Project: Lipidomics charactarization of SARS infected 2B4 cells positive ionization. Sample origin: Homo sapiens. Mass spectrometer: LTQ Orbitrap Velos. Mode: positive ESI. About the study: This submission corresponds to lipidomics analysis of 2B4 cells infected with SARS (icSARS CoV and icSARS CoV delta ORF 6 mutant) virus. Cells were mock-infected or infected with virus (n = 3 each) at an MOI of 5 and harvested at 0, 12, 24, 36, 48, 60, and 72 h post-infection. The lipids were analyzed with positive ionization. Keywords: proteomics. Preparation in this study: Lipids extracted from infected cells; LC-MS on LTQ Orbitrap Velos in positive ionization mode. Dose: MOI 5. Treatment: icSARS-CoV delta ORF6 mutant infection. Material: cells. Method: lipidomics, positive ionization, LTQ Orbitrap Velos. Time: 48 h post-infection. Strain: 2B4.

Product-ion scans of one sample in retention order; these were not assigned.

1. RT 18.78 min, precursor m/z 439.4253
1) (403.293,100)
2) (422.351,67)
3) (352.316,49)
4) (421.274,33)
5) (383.216,12)
6) (376.309,12)
7) (369.189,11)
8) (250.171,10)
9) (239.095,6)
10) (365.228,6)
11) (315.151,5)
12) (404.289,5)
13) (393.294,5)
14) (351.212,5)
15) (411.277,4)
16) (240.217,4)
17) (327.241,4)
18) (361.241,4)

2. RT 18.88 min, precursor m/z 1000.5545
1) (549.408,100)
2) (759.389,66)
3) (741.354,62)
4) (833.435,62)
5) (965.617,32)
6) (475.274,19)
7) (569.395,13)
8) (793.489,13)
9) (457.256,11)
10) (1000.558,10)
11) (982.439,9)
12) (983.625,6)
13) (609.289,6)
14) (265.185,6)
15) (327.248,4)
16) (325.332,4)
17) (944.474,4)
18) (964.666,3)

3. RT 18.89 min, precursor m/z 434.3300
1) (434.332,100)
2) (333.240,76)
3) (334.243,28)
4) (363.251,11)
5) (263.162,6)
6) (415.318,5)
7) (403.318,5)
8) (364.254,4)
9) (404.321,3)
10) (416.322,2)
11) (315.230,2)
12) (184.074,2)
13) (125.000,2)

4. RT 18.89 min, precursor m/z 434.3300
1) (333.225,100)
2) (363.243,65)
3) (334.229,36)
4) (364.238,25)
5) (415.308,15)
6) (416.310,14)
7) (403.303,12)
8) (404.319,8)

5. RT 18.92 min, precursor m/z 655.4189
1) (184.073,100)
2) (185.077,10)
3) (596.917,8)
4) (259.169,5)
5) (637.979,5)
6) (519.262,4)
7) (298.310,4)
8) (219.175,4)
9) (580.878,2)
10) (595.937,2)

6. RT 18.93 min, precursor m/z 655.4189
1) (637.420,100)
2) (599.330,29)
3) (183.996,28)
4) (259.107,19)
5) (638.163,18)
6) (581.349,12)
7) (519.261,10)
8) (298.243,8)
9) (625.612,5)
10) (184.962,5)
11) (636.770,4)
12) (543.369,2)
13) (596.852,2)
14) (579.610,2)
15) (600.362,2)

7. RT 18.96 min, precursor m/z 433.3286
1) (333.209,100)
2) (363.215,68)
3) (415.293,39)
4) (403.280,26)
5) (416.272,3)
6) (345.164,2)

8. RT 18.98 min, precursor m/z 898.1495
1) (524.101,100)
2) (339.992,14)
3) (542.104,14)
4) (881.046,9)
5) (524.729,4)
6) (496.117,2)

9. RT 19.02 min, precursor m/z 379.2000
1) (323.168,100)
2) (361.263,66)
3) (347.194,54)
4) (343.229,34)
5) (346.205,25)
6) (351.243,15)
7) (195.076,11)
8) (362.202,10)
9) (360.331,9)
10) (196.121,8)
11) (333.214,7)
12) (344.236,5)
13) (309.250,5)
14) (133.101,4)
15) (272.259,4)
16) (219.240,4)
17) (295.107,4)
18) (337.233,4)

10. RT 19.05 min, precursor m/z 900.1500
1) (526.103,100)
2) (524.092,75)
3) (883.048,33)
4) (525.123,27)
5) (544.107,15)
6) (339.953,14)
7) (542.160,10)
8) (341.980,7)
9) (543.223,6)
10) (341.044,4)

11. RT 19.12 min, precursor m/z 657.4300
1) (638.979,100)
2) (639.974,55)
3) (597.918,35)
4) (349.272,32)
5) (299.312,27)
6) (298.311,27)
7) (598.913,27)
8) (303.230,21)
9) (581.878,21)
10) (341.304,19)
11) (279.193,19)
12) (233.151,18)
13) (582.881,17)
14) (269.246,14)
15) (184.073,14)
16) (385.178,13)
17) (133.085,11)
18) (324.304,9)

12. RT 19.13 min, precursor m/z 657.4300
1) (639.263,100)
2) (640.300,75)
3) (601.356,24)
4) (627.466,22)
5) (600.424,19)
6) (599.352,17)
7) (521.067,17)
8) (622.542,16)
9) (611.432,15)
10) (341.244,13)
11) (641.322,11)
12) (621.412,10)
13) (572.432,9)
14) (526.502,7)
15) (540.505,7)
16) (648.400,6)
17) (598.305,6)
18) (587.216,6)

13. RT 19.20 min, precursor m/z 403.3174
1) (333.220,100)
2) (251.124,33)
3) (315.205,23)
4) (385.238,22)
5) (347.129,12)
6) (303.195,10)
7) (321.209,5)
8) (343.202,4)
9) (329.194,3)

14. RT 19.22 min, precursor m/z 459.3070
1) (383.280,100)
2) (396.271,71)
3) (403.230,59)
4) (442.294,38)
5) (366.268,38)
6) (325.210,35)
7) (290.082,34)
8) (311.174,32)
9) (441.286,24)
10) (339.224,24)
11) (353.249,12)
12) (413.306,10)
13) (367.361,7)
14) (264.172,6)
15) (292.192,5)
16) (308.324,4)
17) (423.261,4)
18) (336.224,4)

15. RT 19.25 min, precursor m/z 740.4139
1) (705.402,100)
2) (723.404,39)
3) (475.231,33)
4) (573.355,14)
5) (722.511,13)
6) (704.759,11)
7) (740.407,10)
8) (173.044,7)
9) (589.444,6)
10) (519.243,5)
11) (493.323,5)
12) (467.359,4)
13) (607.257,4)
14) (457.272,4)
15) (604.365,3)
16) (289.173,3)
17) (191.080,2)

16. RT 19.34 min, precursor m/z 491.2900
1) (435.240,100)
2) (473.264,63)
3) (221.123,35)
4) (417.221,30)
5) (239.142,24)
6) (455.324,21)
7) (193.137,15)
8) (447.377,12)
9) (421.312,11)
10) (183.061,10)
11) (399.223,4)
12) (391.277,3)
13) (389.226,3)
14) (407.297,3)
15) (379.159,3)
16) (445.372,2)
17) (482.279,2)
18) (474.390,2)

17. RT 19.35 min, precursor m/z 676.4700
1) (184.073,100)
2) (119.086,17)
3) (120.089,4)

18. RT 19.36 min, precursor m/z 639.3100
1) (583.249,100)
2) (582.246,83)
3) (219.174,57)
4) (526.184,51)
5) (527.186,46)
6) (583.361,17)
7) (394.089,15)
8) (393.086,13)
9) (525.180,11)
10) (527.301,10)
11) (581.242,9)
12) (337.024,8)
13) (470.121,8)
14) (395.091,8)
15) (639.310,8)
16) (338.027,6)
17) (471.124,6)
18) (324.307,5)

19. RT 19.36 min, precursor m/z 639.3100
1) (582.319,100)
2) (583.231,47)
3) (581.526,18)
4) (526.232,4)
5) (527.291,3)

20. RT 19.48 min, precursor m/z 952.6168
1) (934.716,100)
2) (889.621,71)
3) (917.592,57)
4) (816.528,56)
5) (867.698,52)
6) (935.801,41)
7) (892.901,40)
8) (659.724,38)
9) (888.692,36)
10) (315.281,36)
11) (817.744,32)
12) (691.673,31)
13) (916.679,30)
14) (929.077,29)
15) (564.393,28)
16) (899.416,22)
17) (323.151,21)
18) (692.547,20)

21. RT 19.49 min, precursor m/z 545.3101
1) (527.332,100)
2) (528.424,48)
3) (489.236,36)
4) (471.255,7)
5) (433.161,7)
6) (323.149,6)
7) (485.310,6)
8) (510.550,6)
9) (486.345,4)
10) (509.325,3)
11) (517.369,3)
12) (207.035,3)
13) (475.403,2)
14) (309.143,2)

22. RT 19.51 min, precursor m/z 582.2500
1) (526.184,100)
2) (582.247,93)
3) (337.024,34)
4) (393.086,32)
5) (525.181,31)
6) (394.089,28)
7) (470.121,25)
8) (338.027,16)
9) (469.118,13)
10) (239.047,7)
11) (147.117,6)
12) (240.050,3)
13) (259.170,3)
14) (295.109,2)
15) (148.120,2)
16) (296.112,2)

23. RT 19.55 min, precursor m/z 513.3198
1) (209.060,100)
2) (495.354,69)
3) (496.340,45)
4) (341.135,43)
5) (265.151,36)
6) (457.190,30)
7) (191.042,23)
8) (469.270,16)
9) (494.443,13)
10) (415.194,13)
11) (421.282,12)
12) (173.060,10)
13) (467.339,9)
14) (221.102,9)
15) (241.091,8)
16) (135.008,8)
17) (477.301,6)
18) (439.321,6)

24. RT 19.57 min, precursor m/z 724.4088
1) (706.520,100)
2) (707.466,62)
3) (675.502,60)
4) (694.326,56)
5) (690.600,46)
6) (588.456,23)
7) (668.362,22)
8) (637.445,22)
9) (665.484,21)
10) (692.518,20)
11) (688.501,20)
12) (626.552,19)
13) (689.431,18)
14) (583.392,16)
15) (364.341,13)
16) (184.207,11)
17) (512.108,11)
18) (664.457,11)

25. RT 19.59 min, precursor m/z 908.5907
1) (890.578,100)
2) (891.709,46)
3) (873.724,19)
4) (648.657,13)
5) (823.539,13)
6) (666.426,12)
7) (840.825,11)
8) (651.418,11)
9) (821.575,10)
10) (552.059,9)
11) (849.291,9)
12) (511.535,8)
13) (327.232,8)
14) (673.947,8)
15) (549.524,8)
16) (855.487,8)
17) (814.578,7)
18) (524.372,7)

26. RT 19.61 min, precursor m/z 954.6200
1) (936.531,100)
2) (937.515,42)
3) (908.596,21)
4) (946.085,21)
5) (892.648,16)
6) (694.545,15)
7) (918.472,14)
8) (812.386,11)
9) (869.573,10)
10) (874.380,10)
11) (807.496,9)
12) (919.495,8)
13) (765.501,8)
14) (721.452,8)
15) (647.497,8)
16) (555.498,7)
17) (661.535,7)
18) (931.611,7)

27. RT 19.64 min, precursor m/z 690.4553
1) (561.269,100)
2) (617.341,79)
3) (681.540,43)
4) (673.426,31)
5) (672.418,29)
6) (599.439,22)
7) (631.379,18)
8) (543.360,13)
9) (616.492,12)
10) (505.233,11)
11) (655.408,9)
12) (341.988,7)
13) (569.245,6)
14) (659.613,6)
15) (637.605,4)
16) (221.252,3)
17) (184.087,3)
18) (357.384,3)

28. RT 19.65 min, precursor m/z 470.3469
1) (470.347,100)
2) (270.279,34)
3) (452.336,20)
4) (414.058,8)
5) (239.046,2)
6) (288.144,2)
7) (240.050,2)
8) (413.054,2)
9) (288.289,2)
10) (270.135,1)
11) (244.263,1)
12) (226.253,1)
13) (159.080,1)

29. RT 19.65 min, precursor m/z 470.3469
1) (452.351,100)
2) (270.264,48)
3) (470.348,33)
4) (414.094,24)
5) (453.324,7)
6) (288.273,6)
7) (413.053,5)
8) (415.058,2)

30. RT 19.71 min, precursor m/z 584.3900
1) (567.459,100)
2) (219.132,63)
3) (220.130,51)
4) (528.306,41)
5) (371.207,16)
6) (443.311,14)
7) (566.580,9)
8) (527.264,6)
9) (281.137,5)
10) (524.449,3)
11) (548.565,3)
12) (511.334,2)
13) (329.270,2)

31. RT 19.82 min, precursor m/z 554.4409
1) (372.227,100)
2) (295.154,23)
3) (536.343,10)
4) (537.255,10)
5) (413.250,9)
6) (354.226,6)
7) (324.182,3)
8) (510.407,2)

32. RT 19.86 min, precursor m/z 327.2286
1) (309.208,100)
2) (271.146,59)
3) (250.971,36)
4) (281.254,29)
5) (299.281,17)
6) (308.261,12)
7) (291.236,11)
8) (285.157,11)
9) (133.042,11)
10) (177.143,10)
11) (245.146,9)
12) (283.162,9)
13) (267.196,8)
14) (215.192,7)
15) (270.113,7)
16) (211.231,7)
17) (269.171,7)
18) (135.085,6)

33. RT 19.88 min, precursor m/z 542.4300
1) (359.193,100)
2) (358.191,56)
3) (282.133,51)
4) (281.138,47)
5) (360.213,34)
6) (195.082,29)
7) (196.075,20)
8) (525.378,17)
9) (283.146,17)
10) (524.403,10)
11) (507.350,6)
12) (523.489,6)
13) (311.182,4)
14) (367.241,4)
15) (197.074,4)
16) (149.052,3)
17) (493.428,3)
18) (341.212,3)

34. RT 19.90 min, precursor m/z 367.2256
1) (311.167,100)
2) (255.084,18)
3) (339.223,15)
4) (349.262,15)
5) (325.173,4)
6) (283.149,3)
7) (297.149,3)
8) (350.292,2)

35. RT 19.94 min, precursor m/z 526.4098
1) (344.139,100)
2) (509.341,25)
3) (508.310,23)
4) (470.109,19)
5) (385.230,17)
6) (326.239,7)
7) (210.995,6)
8) (267.062,5)
9) (471.152,5)
10) (469.176,4)
11) (345.103,4)
12) (517.769,3)
13) (341.268,3)
14) (482.411,2)
15) (195.127,2)

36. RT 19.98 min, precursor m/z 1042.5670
1) (777.426,100)
2) (493.273,50)
3) (857.456,30)
4) (289.185,17)
5) (573.305,14)
6) (1025.465,12)
7) (909.521,7)
8) (927.584,6)
9) (737.467,2)

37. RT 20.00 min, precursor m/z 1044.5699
1) (779.417,100)
2) (778.404,46)
3) (859.504,39)
4) (494.233,38)
5) (493.226,19)
6) (495.301,18)
7) (289.162,15)
8) (1027.625,12)
9) (1026.754,11)
10) (777.448,9)
11) (574.438,9)
12) (911.429,9)
13) (858.612,8)
14) (1044.564,8)
15) (290.139,8)
16) (929.516,6)
17) (575.364,6)
18) (573.383,5)

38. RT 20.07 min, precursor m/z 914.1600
1) (540.115,100)
2) (538.114,62)
3) (539.144,31)
4) (897.232,23)
5) (339.970,12)
6) (558.216,12)
7) (556.184,9)
8) (342.037,7)
9) (895.609,4)
10) (896.476,4)
11) (557.244,3)
12) (340.918,2)

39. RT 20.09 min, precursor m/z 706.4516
1) (577.250,100)
2) (688.570,41)
3) (521.187,29)
4) (689.437,27)
5) (559.283,16)
6) (580.437,13)
7) (633.338,11)
8) (671.420,10)
9) (565.475,10)
10) (184.063,9)
11) (615.405,7)
12) (670.488,5)
13) (577.981,5)
14) (676.490,5)
15) (660.038,5)
16) (579.209,4)
17) (634.101,3)
18) (583.202,3)

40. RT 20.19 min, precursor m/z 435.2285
1) (379.119,100)
2) (361.139,26)
3) (323.073,19)
4) (417.219,14)
5) (305.073,5)
6) (379.736,4)

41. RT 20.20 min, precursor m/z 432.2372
1) (249.146,100)
2) (349.234,43)
3) (331.224,31)
4) (270.279,29)
5) (221.151,21)
6) (303.229,18)
7) (403.319,17)
8) (250.149,16)
9) (312.299,16)
10) (279.156,15)
11) (333.240,15)
12) (179.067,14)
13) (271.282,13)
14) (350.237,13)
15) (121.065,12)
16) (332.227,10)
17) (261.146,10)
18) (414.081,9)

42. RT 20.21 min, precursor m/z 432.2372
1) (415.218,100)
2) (289.087,78)
3) (414.231,49)
4) (349.197,38)
5) (413.332,16)
6) (320.866,15)
7) (423.508,13)
8) (322.864,13)
9) (312.319,13)
10) (376.236,13)
11) (331.295,12)
12) (361.242,12)
13) (350.241,11)
14) (403.318,11)
15) (270.223,9)
16) (387.210,8)
17) (273.253,8)
18) (333.201,7)

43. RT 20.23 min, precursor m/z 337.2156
1) (281.112,100)
2) (319.253,43)
3) (320.251,18)
4) (301.241,11)
5) (302.247,6)
6) (318.248,5)
7) (201.066,3)
8) (309.186,3)
9) (263.172,3)
10) (281.983,3)
11) (245.224,2)
12) (149.075,2)

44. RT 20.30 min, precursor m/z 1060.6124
1) (833.551,100)
2) (819.535,87)
3) (535.316,26)
4) (549.293,25)
5) (1043.627,17)
6) (1042.733,13)
7) (251.101,6)
8) (265.181,6)
9) (609.355,5)
10) (1041.677,4)
11) (875.659,4)
12) (493.299,3)
13) (1031.107,3)
14) (327.149,3)
15) (924.524,3)
16) (820.491,2)
17) (834.496,2)
18) (741.524,2)

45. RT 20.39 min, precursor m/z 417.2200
1) (361.157,100)
2) (399.282,83)
3) (389.224,60)
4) (129.036,46)
5) (119.045,25)
6) (329.234,22)
7) (315.195,20)
8) (335.229,19)
9) (120.037,18)
10) (157.052,17)
11) (398.366,16)
12) (408.130,15)
13) (297.138,15)
14) (164.981,14)
15) (288.251,13)
16) (347.190,11)
17) (400.234,11)
18) (305.102,9)

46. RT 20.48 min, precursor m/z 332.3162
1) (332.313,100)
2) (122.081,15)
3) (284.295,13)
4) (240.269,6)
5) (91.054,3)
6) (314.306,2)
7) (118.086,1)
8) (270.279,1)

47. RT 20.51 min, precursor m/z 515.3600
1) (442.266,100)
2) (441.305,45)
3) (444.362,13)
4) (498.297,13)
5) (497.355,11)
6) (459.284,8)
7) (386.207,5)
8) (315.162,5)
9) (445.348,4)
10) (443.354,3)
11) (385.193,2)
12) (479.357,2)

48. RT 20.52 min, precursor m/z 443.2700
1) (387.180,100)
2) (425.275,57)
3) (368.139,17)
4) (288.258,14)
5) (386.198,13)
6) (369.179,13)
7) (424.304,12)
8) (330.114,9)
9) (388.197,8)
10) (331.094,7)
11) (426.207,6)
12) (326.222,6)
13) (312.098,5)
14) (329.183,5)
15) (359.182,5)
16) (397.329,4)
17) (270.285,4)
18) (385.192,4)

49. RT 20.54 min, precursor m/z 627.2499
1) (610.301,100)
2) (341.305,20)
3) (609.627,19)
4) (608.669,4)
5) (253.229,4)

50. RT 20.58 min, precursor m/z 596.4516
1) (337.155,100)
2) (281.082,21)
3) (414.212,18)
4) (578.381,9)
5) (237.097,5)
6) (579.394,4)
7) (338.140,4)
8) (140.984,3)
9) (293.101,3)
10) (304.269,3)
11) (286.224,2)

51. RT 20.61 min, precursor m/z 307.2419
1) (251.080,100)
2) (201.151,69)
3) (145.049,21)
4) (195.092,18)
5) (289.203,14)
6) (290.226,5)
7) (249.155,3)

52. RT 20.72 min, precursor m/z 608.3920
1) (590.403,100)
2) (423.378,22)
3) (184.010,16)
4) (503.335,9)
5) (591.445,7)
6) (467.378,7)
7) (578.440,2)
8) (339.943,2)

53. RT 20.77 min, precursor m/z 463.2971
1) (407.215,100)
2) (389.222,67)
3) (445.289,58)
4) (351.178,5)
5) (407.816,4)
6) (333.171,3)

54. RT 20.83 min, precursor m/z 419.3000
1) (204.146,100)
2) (203.143,92)
3) (147.080,88)
4) (135.080,58)
5) (300.204,54)
6) (148.084,49)
7) (260.209,46)
8) (363.172,26)
9) (303.230,25)
10) (356.267,23)
11) (286.188,19)
12) (259.206,18)
13) (307.108,16)
14) (328.272,13)
15) (373.307,12)
16) (299.201,12)
17) (221.150,12)
18) (330.248,9)

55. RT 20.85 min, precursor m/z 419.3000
1) (203.083,100)
2) (204.081,94)
3) (363.145,77)
4) (260.164,62)
5) (259.153,37)
6) (147.030,14)
7) (401.254,9)
8) (148.015,8)
9) (356.263,6)
10) (346.154,4)
11) (345.174,4)
12) (275.093,3)
13) (269.217,3)
14) (318.173,2)
15) (204.902,2)
16) (300.168,2)

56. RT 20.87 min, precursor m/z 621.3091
1) (621.310,100)
2) (565.248,74)
3) (433.154,21)
4) (283.109,3)
5) (509.186,2)
6) (227.047,2)
7) (353.187,2)
8) (253.135,1)

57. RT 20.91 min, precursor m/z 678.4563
1) (177.015,100)
2) (661.443,23)
3) (184.013,21)
4) (660.427,6)
5) (291.169,4)
6) (618.384,4)
7) (335.240,2)
8) (220.989,2)

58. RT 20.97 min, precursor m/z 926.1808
1) (552.146,100)
2) (570.101,16)
3) (909.096,11)
4) (339.981,9)
5) (524.115,2)

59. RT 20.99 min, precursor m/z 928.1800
1) (554.139,100)
2) (552.135,72)
3) (911.120,24)
4) (553.139,24)
5) (572.137,21)
6) (570.168,13)
7) (339.939,11)
8) (667.550,6)
9) (341.910,5)
10) (571.181,4)
11) (340.974,3)
12) (526.138,3)

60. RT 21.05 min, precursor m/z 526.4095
1) (508.339,100)
2) (509.384,97)
3) (385.242,62)
4) (211.037,53)
5) (383.147,40)
6) (344.158,34)
7) (267.102,32)
8) (517.726,21)
9) (470.225,19)
10) (507.347,13)
11) (289.180,12)
12) (482.398,11)
13) (341.310,10)
14) (270.230,9)
15) (478.390,9)
16) (157.004,8)
17) (480.384,8)
18) (421.277,8)

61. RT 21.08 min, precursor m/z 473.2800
1) (389.230,100)
2) (311.142,33)
3) (417.233,26)
4) (455.286,24)
5) (399.209,8)
6) (323.123,6)
7) (163.111,3)
8) (151.138,2)
9) (365.183,2)

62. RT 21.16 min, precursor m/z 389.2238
1) (333.205,100)
2) (371.298,86)
3) (332.277,40)
4) (315.209,26)
5) (298.329,23)
6) (370.335,18)
7) (129.083,16)
8) (372.287,15)
9) (353.312,11)
10) (137.017,9)
11) (361.217,8)
12) (343.317,8)
13) (316.298,7)
14) (270.306,6)
15) (245.087,6)
16) (329.203,6)
17) (269.196,6)
18) (263.156,6)

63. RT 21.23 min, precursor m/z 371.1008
1) (285.009,100)
2) (313.180,79)
3) (355.070,43)
4) (315.159,40)
5) (257.117,13)
6) (91.058,11)
7) (285.184,10)
8) (268.978,8)
9) (353.247,7)
10) (226.253,6)
11) (266.999,5)
12) (299.062,5)
13) (281.051,4)
14) (343.263,4)
15) (149.044,4)
16) (201.055,3)
17) (129.055,3)
18) (259.096,3)

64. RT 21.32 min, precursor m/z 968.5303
1) (703.364,100)
2) (857.509,56)
3) (951.503,41)
4) (573.352,26)
5) (817.438,24)
6) (950.587,23)
7) (835.476,12)
8) (289.255,8)
9) (419.262,8)
10) (708.582,6)
11) (759.384,5)
12) (493.209,4)
13) (924.559,4)
14) (883.533,4)
15) (704.648,4)
16) (832.238,3)
17) (858.475,3)
18) (853.548,3)

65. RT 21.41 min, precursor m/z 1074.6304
1) (833.487,100)
2) (549.372,17)
3) (1056.866,14)
4) (1057.585,14)
5) (265.131,9)
6) (1056.232,7)
7) (832.013,6)
8) (955.686,5)
9) (1066.420,3)
10) (925.100,3)
11) (1021.245,3)
12) (989.844,3)
13) (1065.274,3)
14) (1030.822,3)
15) (741.491,3)
16) (1011.471,3)
17) (1014.754,3)
18) (938.529,3)

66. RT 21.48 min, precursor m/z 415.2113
1) (119.032,100)
2) (295.066,25)
3) (397.297,11)
4) (277.054,8)
5) (270.238,7)
6) (126.989,7)
7) (132.988,6)
8) (247.039,4)
9) (279.085,3)
10) (91.053,3)
11) (396.388,3)
12) (359.161,3)
13) (259.042,2)
14) (151.023,2)
15) (298.275,2)

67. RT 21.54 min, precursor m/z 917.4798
1) (847.450,100)
2) (899.558,32)
3) (873.576,14)
4) (657.598,10)
5) (881.479,10)
6) (900.399,8)
7) (835.468,7)
8) (906.395,5)
9) (832.359,5)
10) (859.508,4)

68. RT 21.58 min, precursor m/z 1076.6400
1) (835.458,100)
2) (834.513,58)
3) (550.370,19)
4) (551.393,12)
5) (833.606,11)
6) (549.384,11)
7) (1059.596,11)
8) (1058.389,10)
9) (1076.649,9)
10) (265.224,7)
11) (1033.886,4)
12) (1030.782,3)
13) (949.584,3)
14) (836.433,3)
15) (742.572,3)
16) (1041.730,3)
17) (957.141,3)
18) (1003.467,2)

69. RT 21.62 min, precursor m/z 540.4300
1) (281.122,100)
2) (523.330,64)
3) (522.320,41)
4) (358.182,38)
5) (195.072,22)
6) (304.223,15)
7) (270.218,12)
8) (167.065,10)
9) (225.047,9)
10) (286.264,6)
11) (496.424,5)
12) (288.245,4)
13) (484.327,4)
14) (281.991,3)
15) (115.082,3)
16) (237.088,3)
17) (492.431,3)
18) (137.057,3)

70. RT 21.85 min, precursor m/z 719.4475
1) (544.343,100)
2) (488.256,21)
3) (600.368,19)
4) (534.257,16)
5) (516.238,14)
6) (656.451,8)
7) (478.174,6)
8) (590.214,4)
9) (368.163,3)
10) (366.220,3)
11) (638.430,3)
12) (267.086,2)
13) (572.290,2)
14) (701.607,2)
15) (543.487,2)
16) (460.164,2)

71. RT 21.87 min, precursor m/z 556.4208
1) (297.115,100)
2) (270.229,12)
3) (539.383,11)
4) (374.170,10)
5) (538.280,6)
6) (415.250,5)
7) (241.043,5)
8) (197.012,4)
9) (304.236,3)
10) (169.028,3)
11) (547.859,2)
12) (181.041,2)

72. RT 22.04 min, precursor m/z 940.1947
1) (566.132,100)
2) (584.132,18)
3) (923.126,11)
4) (339.954,9)
5) (566.751,4)
6) (538.229,2)

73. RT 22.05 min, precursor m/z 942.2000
1) (568.147,100)
2) (566.146,69)
3) (924.989,28)
4) (567.135,28)
5) (586.123,20)
6) (584.142,11)
7) (682.551,8)
8) (339.937,8)
9) (681.567,8)
10) (341.958,7)
11) (923.587,5)
12) (585.169,5)
13) (540.175,2)

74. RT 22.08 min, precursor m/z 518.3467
1) (500.400,100)
2) (501.318,54)
3) (483.333,43)
4) (499.412,30)
5) (462.284,30)
6) (445.162,29)
7) (264.292,23)
8) (472.337,22)
9) (509.512,21)
10) (461.336,21)
11) (262.262,19)
12) (459.345,16)
13) (389.220,15)
14) (507.604,15)
15) (458.316,11)
16) (482.303,10)
17) (399.315,9)
18) (429.308,7)
